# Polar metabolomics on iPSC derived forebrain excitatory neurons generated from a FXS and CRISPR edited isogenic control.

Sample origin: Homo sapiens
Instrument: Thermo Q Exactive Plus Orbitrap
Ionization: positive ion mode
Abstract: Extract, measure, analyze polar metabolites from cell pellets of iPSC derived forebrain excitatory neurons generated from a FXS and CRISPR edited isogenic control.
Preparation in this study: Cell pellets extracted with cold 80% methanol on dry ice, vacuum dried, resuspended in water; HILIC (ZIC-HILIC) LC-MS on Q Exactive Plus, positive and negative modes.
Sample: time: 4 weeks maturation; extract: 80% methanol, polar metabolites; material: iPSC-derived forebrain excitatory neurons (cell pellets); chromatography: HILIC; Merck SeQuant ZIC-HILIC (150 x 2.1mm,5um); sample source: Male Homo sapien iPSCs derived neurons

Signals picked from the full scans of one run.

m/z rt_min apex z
630.070 9.32 8.9e4 -
194.033 9.32 7.3e4 -
340.028 9.32 6.8e4 -
204.087 9.35 2.5e5 -
237.996 9.35 1.8e5 -
416.373 9.35 6.5e4 -
291.017 9.35 5.3e4 -
111.069 9.35 4.9e4 -
275.039 9.37 6.4e4 -
324.059 9.37 5.1e4 -
76.040 9.37 4.6e4 -
418.146 9.39 4.3e4 -
262.013 9.39 4.1e4 -
122.007 9.39 4.0e4 -
94.066 9.39 3.9e4 -
112.112 9.39 3.2e4 -
228.037 9.42 1.6e5 -
281.128 9.42 6.5e4 -
82.014 9.42 5.4e4 -
137.984 9.42 5.2e4 -
268.029 9.42 4.4e4 -
157.029 9.42 4.0e4 -
220.040 9.42 3.6e4 -
189.123 9.42 3.4e4 -
445.165 9.44 4.0e5 1
118.082 9.44 7.3e4 -
209.033 9.44 5.7e4 -
461.139 9.44 5.2e4 -
656.253 9.44 4.9e4 -
164.930 9.44 4.2e4 -
405.199 9.44 3.7e4 -
191.066 9.44 3.6e4 -
202.922 9.44 3.5e4 -
128.107 9.44 3.4e4 -
129.139 9.44 3.4e4 -
75.094 9.44 3.2e4 -
197.008 9.44 2.3e4 -
97.992 9.47 3.0e5 -
128.954 9.47 2.4e5 -
120.102 9.47 1.5e5 -
141.051 9.47 1.1e5 -
203.223 9.47 1.0e5 -
158.986 9.47 8.5e4 -
118.081 9.47 6.5e4 -
576.194 9.47 5.8e4 -
156.083 9.47 5.2e4 -
115.964 9.47 3.9e4 -
144.928 9.47 3.5e4 -
140.021 9.47 3.1e4 -
82.053 9.47 3.0e4 -
178.059 9.49 2.2e5 -
239.014 9.49 8.9e4 -
96.958 9.49 3.9e4 -
231.098 9.52 1.5e5 -
365.105 9.52 9.2e4 -
207.972 9.52 6.9e4 -
312.178 9.52 5.8e4 -
89.108 9.52 5.2e4 -
262.151 9.52 5.1e4 -
232.040 9.52 3.9e4 -
345.090 9.52 3.0e4 -
180.138 9.52 2.5e4 -
132.056 9.52 2.5e4 -
185.990 9.54 2.6e5 -
347.074 9.54 1.4e5 -
241.985 9.54 6.3e4 -
284.171 9.54 4.2e4 -
204.134 9.54 3.8e4 -
89.060 9.54 3.5e4 -
246.049 9.54 3.5e4 -
385.059 9.54 3.5e4 -
118.123 9.54 3.4e4 -
171.088 9.54 3.1e4 -
187.108 9.54 3.0e4 -
124.938 9.54 2.9e4 -
72.081 9.56 4.5e5 -
327.009 9.56 2.0e5 -
157.074 9.56 1.5e5 -
277.139 9.56 1.4e5 -
93.045 9.56 1.2e5 -
232.140 9.56 9.9e4 -
343.012 9.56 8.4e4 -
221.000 9.56 7.4e4 -
205.022 9.56 7.3e4 -
462.011 9.56 6.8e4 -
118.091 9.56 6.3e4 -
348.991 9.56 6.0e4 -
468.028 9.56 5.1e4 -
488.002 9.56 3.9e4 -
235.092 9.56 3.8e4 -
96.064 9.56 3.3e4 -
136.059 9.56 3.0e4 -
204.066 9.56 2.2e4 -
232.169 9.56 1.8e4 -
120.966 9.59 1.5e5 -
325.092 9.59 1.4e5 -
565.083 9.59 7.2e4 -
212.105 9.59 7.0e4 -
220.004 9.59 6.6e4 -
466.021 9.59 6.0e4 -
140.068 9.59 5.9e4 -
205.035 9.59 4.8e4 -
175.090 9.59 3.6e4 -
197.128 9.59 3.1e4 -
302.999 9.59 2.8e4 -
111.092 9.61 4.6e5 -
424.064 9.61 2.4e5 -
214.083 9.61 1.5e5 -
221.186 9.61 1.3e5 -
446.046 9.61 1.1e5 -
353.114 9.61 7.9e4 -
418.969 9.61 4.6e4 -
587.052 9.61 4.4e4 -
167.082 9.61 3.6e4 -
182.024 9.61 3.3e4 -
323.108 9.64 4.4e5 1
70.066 9.64 2.3e5 -
299.970 9.64 8.4e4 -
212.085 9.64 7.3e4 -
239.106 9.64 6.6e4 -
500.968 9.64 4.4e4 -
444.960 9.64 4.4e4 -
375.927 9.64 4.3e4 -
339.264 9.64 4.1e4 -
687.006 9.64 3.0e4 -
104.073 9.64 2.7e4 -
185.128 9.64 2.4e4 -
545.987 9.66 1.1e5 -
184.097 9.66 7.1e4 -
589.029 9.66 7.0e4 -
101.060 9.66 3.8e4 -
310.113 9.66 3.8e4 -
112.059 9.66 3.7e4 -
220.082 9.66 3.6e4 -
160.097 9.66 3.5e4 -
121.069 9.66 3.2e4 -
148.087 9.66 3.2e4 -
103.087 9.66 3.2e4 -
401.918 9.66 3.1e4 -
238.092 9.66 2.8e4 -
105.070 9.66 2.7e4 -
153.066 9.66 2.4e4 -
470.143 9.66 2.2e4 -
203.184 9.66 2.1e4 -
111.092 9.69 4.7e5 -
422.978 9.69 9.6e4 -
567.969 9.69 5.2e4 -
332.108 9.69 4.7e4 -
163.075 9.69 4.1e4 -
148.080 9.69 3.3e4 -
208.170 9.69 3.3e4 -
278.087 9.69 3.2e4 -
176.092 9.69 1.8e4 -
296.097 9.71 1.2e5 -
457.926 9.71 4.6e4 -
147.092 9.71 3.9e4 -
283.165 9.71 2.5e4 -
183.113 9.71 1.8e4 -
502.945 9.73 1.8e5 -
524.926 9.73 8.6e4 -
121.076 9.73 4.8e4 -
473.904 9.73 3.8e4 -
122.060 9.73 3.2e4 -
164.107 9.73 2.5e4 -
174.076 9.76 3.4e4 -
89.060 9.76 3.4e4 -
228.123 9.76 3.3e4 -
194.137 9.76 3.2e4 -
276.155 9.76 2.9e4 -
221.017 9.76 2.6e4 -
459.902 9.78 4.0e5 1
379.936 9.78 1.5e5 -
335.073 9.78 1.1e5 -
134.045 9.78 1.0e5 -
126.055 9.78 6.8e4 -
196.961 9.78 4.3e4 -
150.128 9.78 2.7e4 -
82.066 9.78 2.4e4 -
98.985 9.81 3.6e5 -
481.884 9.81 1.6e5 -
519.869 9.81 4.8e4 -
150.027 9.81 3.3e4 -
237.955 9.81 2.7e4 -
439.903 9.81 2.6e4 -
223.075 9.83 2.8e5 1
140.011 9.83 1.1e5 -
556.793 9.83 4.1e4 -
177.958 9.83 3.5e4 -
309.973 9.83 3.5e4 -
290.146 9.83 2.6e4 -
81.034 9.83 2.3e4 -
298.059 9.85 6.6e4 -
171.138 9.85 2.8e4 -
120.056 9.85 2.3e4 -
228.196 9.85 2.1e4 -
238.144 9.85 1.8e4 -
114.055 9.88 1.3e5 -
319.072 9.88 9.0e4 -
304.079 9.88 7.6e4 -
158.081 9.88 6.1e4 -
